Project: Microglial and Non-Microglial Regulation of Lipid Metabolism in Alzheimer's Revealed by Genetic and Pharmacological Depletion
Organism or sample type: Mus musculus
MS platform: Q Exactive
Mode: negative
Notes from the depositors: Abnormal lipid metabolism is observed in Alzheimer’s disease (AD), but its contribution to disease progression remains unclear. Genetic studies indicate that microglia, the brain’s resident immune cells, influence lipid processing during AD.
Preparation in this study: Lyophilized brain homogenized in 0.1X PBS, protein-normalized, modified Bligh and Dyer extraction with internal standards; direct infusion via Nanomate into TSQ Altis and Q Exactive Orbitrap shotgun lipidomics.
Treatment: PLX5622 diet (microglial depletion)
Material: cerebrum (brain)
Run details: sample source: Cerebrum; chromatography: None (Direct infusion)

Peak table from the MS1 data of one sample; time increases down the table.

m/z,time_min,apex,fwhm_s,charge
967.085,2.95,2.7e4,5,-
674.942,2.95,2.1e4,5,-
600.944,2.96,4.6e4,3,-
784.936,2.96,3.4e4,3,-
614.463,2.96,3.2e4,8,-
713.492,2.96,2.9e4,5,-
604.313,2.96,2.6e4,17,-
787.566,2.96,2.5e4,5,-
585.275,2.96,2.4e4,4,-
995.125,2.96,2.2e4,13,-
781.531,2.96,2.0e4,4,-
557.455,2.96,2.0e4,9,-
994.941,2.97,2.8e4,14,-
586.323,2.97,1.8e4,7,-
914.531,2.99,1.8e4,4,-
574.955,3.00,2.0e4,5,-
609.452,3.01,2.0e4,3,-
566.521,3.01,1.9e4,16,-
565.537,3.01,1.8e4,7,-
555.440,3.01,1.7e4,12,-
758.496,3.02,2.7e4,11,-
976.782,3.02,2.7e4,6,-
739.379,3.02,2.5e4,5,-
710.372,3.02,2.0e4,9,-
807.931,3.02,2.0e4,6,-
576.469,3.02,1.9e4,5,-
618.329,3.02,1.7e4,5,-
793.937,3.02,1.6e4,3,-
550.518,3.02,1.5e4,3,-
786.704,3.02,1.4e4,3,-
813.732,3.04,3.1e4,5,-
776.558,3.04,2.8e4,5,-
660.551,3.04,2.3e4,15,-
983.810,3.04,2.0e4,6,-
892.531,3.04,2.0e4,4,-
892.642,3.04,2.0e4,4,-
567.444,3.04,1.9e4,5,-
709.339,3.04,1.8e4,6,-
907.531,3.04,1.7e4,4,-
605.455,3.04,1.5e4,8,-
571.258,3.04,1.3e4,6,-
623.466,3.04,2.2e4,13,-
888.848,3.06,1.7e4,8,-
993.423,3.07,2.5e4,6,-
795.442,3.07,2.1e4,7,-
876.621,3.08,2.2e4,16,-
861.892,3.08,2.1e4,11,-
593.407,3.08,2.0e4,6,-
840.933,3.08,1.7e4,4,-
568.450,3.08,1.6e4,4,-
880.510,3.09,2.1e4,10,-
668.444,3.09,2.0e4,4,-
711.902,3.09,1.5e4,3,-
738.503,3.10,5.1e4,3,-
728.903,3.10,2.5e4,8,-
597.426,3.10,2.4e4,14,-
678.906,3.10,2.3e4,9,-
585.451,3.10,2.1e4,4,-
967.085,3.10,2.0e4,6,-
975.421,3.10,2.0e4,5,-
751.503,3.10,1.9e4,7,-
581.292,3.10,1.8e4,4,-
966.915,3.10,1.7e4,6,-
645.910,3.10,1.7e4,8,-
656.941,3.10,1.6e4,4,-
775.530,3.10,1.5e4,5,-
563.118,3.13,1.3e4,2,-
813.732,3.15,1.9e4,5,-
850.521,3.15,1.4e4,4,-
719.398,3.15,1.3e4,4,-
812.540,3.16,5.2e4,7,-
784.986,3.16,3.3e4,9,-
843.593,3.16,2.6e4,3,-
639.461,3.16,2.5e4,7,-
774.936,3.16,2.5e4,5,-
747.495,3.16,2.3e4,7,-
596.469,3.16,2.3e4,6,-
647.463,3.16,2.3e4,2,-
907.925,3.16,2.0e4,7,-
711.476,3.16,1.8e4,9,-
550.518,3.16,1.7e4,7,-
617.330,3.16,1.5e4,4,-
565.537,3.17,1.7e4,4,-
913.578,3.18,1.5e4,3,-
843.432,3.22,5.2e4,6,-
795.441,3.22,3.0e4,10,-
678.463,3.22,2.8e4,10,-
608.283,3.22,2.6e4,8,-
760.468,3.22,2.3e4,7,-
551.954,3.22,2.1e4,5,-
850.521,3.22,2.0e4,9,-
983.810,3.22,1.9e4,7,-
640.946,3.22,1.9e4,5,-
940.828,3.22,1.8e4,6,-
723.476,3.23,4.0e4,4,-
580.962,3.23,3.8e4,17,-
791.937,3.23,2.8e4,10,-
749.531,3.23,2.8e4,7,-
826.548,3.23,2.4e4,4,-
976.926,3.23,2.4e4,14,-
711.435,3.23,2.1e4,10,-
609.452,3.23,2.0e4,4,-
762.999,3.23,1.9e4,10,-
579.276,3.23,1.8e4,6,-
668.961,3.24,1.8e4,5,-
703.192,3.25,3.6e4,4,-
728.009,3.25,3.6e4,6,-
944.822,3.25,3.3e4,5,-
776.558,3.25,3.2e4,8,-
759.977,3.25,3.0e4,4,-
620.919,3.25,2.9e4,7,-
744.552,3.25,2.6e4,8,-
765.524,3.25,2.6e4,12,-
710.970,3.25,2.3e4,4,-
768.528,3.25,2.3e4,15,-
807.534,3.25,2.1e4,5,-
739.169,3.25,2.1e4,8,-
739.379,3.25,2.1e4,18,-
599.319,3.25,2.0e4,6,-
911.557,3.25,2.0e4,7,-
917.852,3.25,2.0e4,8,-
581.456,3.25,1.8e4,10,-
581.292,3.25,1.8e4,7,-
842.503,3.25,1.7e4,9,-
685.543,3.25,1.7e4,6,-
563.119,3.25,1.6e4,5,-
627.450,3.25,3.9e4,5,-
892.642,3.25,2.9e4,10,-
576.447,3.25,2.8e4,7,-
994.941,3.25,2.6e4,10,-
967.085,3.25,2.4e4,11,-
983.081,3.25,2.1e4,9,-
668.444,3.25,1.6e4,4,-
733.934,3.26,1.7e4,7,-
834.947,3.26,1.6e4,11,-
834.565,3.28,2.4e4,6,-
647.463,3.28,2.1e4,8,-
973.835,3.29,2.5e4,16,-
785.700,3.30,1.5e4,3,-
802.406,3.30,9.6e3,4,-
575.955,3.32,1.4e4,3,-
783.498,3.32,1.4e4,4,-
733.483,3.34,1.3e4,3,-
943.424,3.35,2.5e4,5,-
587.502,3.35,2.1e4,14,-
618.329,3.35,2.0e4,6,-
640.946,3.35,1.3e4,4,-
957.921,3.36,1.7e4,6,-
924.924,3.37,2.8e4,6,-
722.468,3.37,2.7e4,8,-
730.546,3.37,2.3e4,5,-
913.579,3.37,2.1e4,10,-
660.551,3.37,2.1e4,5,-
835.488,3.37,2.0e4,4,-
555.439,3.37,1.6e4,9,-
584.415,3.37,1.6e4,5,-
771.978,3.37,1.6e4,6,-
758.387,3.37,1.5e4,4,-
796.986,3.37,1.5e4,3,-
837.581,3.38,1.7e4,8,-
655.549,3.38,1.7e4,14,-
838.539,3.38,2.7e4,13,-
720.516,3.38,2.1e4,6,-
759.434,3.38,1.7e4,6,-
760.467,3.38,1.7e4,7,-
784.936,3.38,1.7e4,5,-
668.961,3.38,1.5e4,3,-
803.561,3.39,2.1e4,20,-
801.545,3.39,1.9e4,9,-
974.552,3.39,1.8e4,4,-
711.435,3.39,1.8e4,4,-
907.531,3.39,1.7e4,5,-
781.531,3.40,1.5e4,4,-
651.405,3.40,1.4e4,7,-
640.946,3.42,1.7e4,3,-
603.440,3.42,1.5e4,8,-
571.350,3.42,1.5e4,4,-
721.861,3.42,1.4e4,5,-
708.934,3.45,5.0e4,4,-
812.540,3.45,4.5e4,8,-
776.558,3.45,3.3e4,3,1
741.941,3.45,2.9e4,5,-
758.386,3.45,2.7e4,5,-
734.939,3.45,2.6e4,6,-
776.507,3.45,2.4e4,4,-
771.978,3.45,2.3e4,3,-
710.970,3.45,2.1e4,4,-
704.303,3.45,2.0e4,7,-
860.523,3.45,1.8e4,4,-
807.534,3.45,1.8e4,9,-
799.537,3.45,1.6e4,2,-
781.516,3.45,1.6e4,7,-
874.605,3.45,2.0e4,10,-
718.401,3.45,1.9e4,7,-
562.518,3.45,1.4e4,14,-
759.477,3.46,1.7e4,6,-
711.978,3.47,1.5e4,4,-
604.313,3.48,1.3e4,7,-
768.543,3.49,1.4e4,4,-
582.516,3.50,1.2e4,4,-
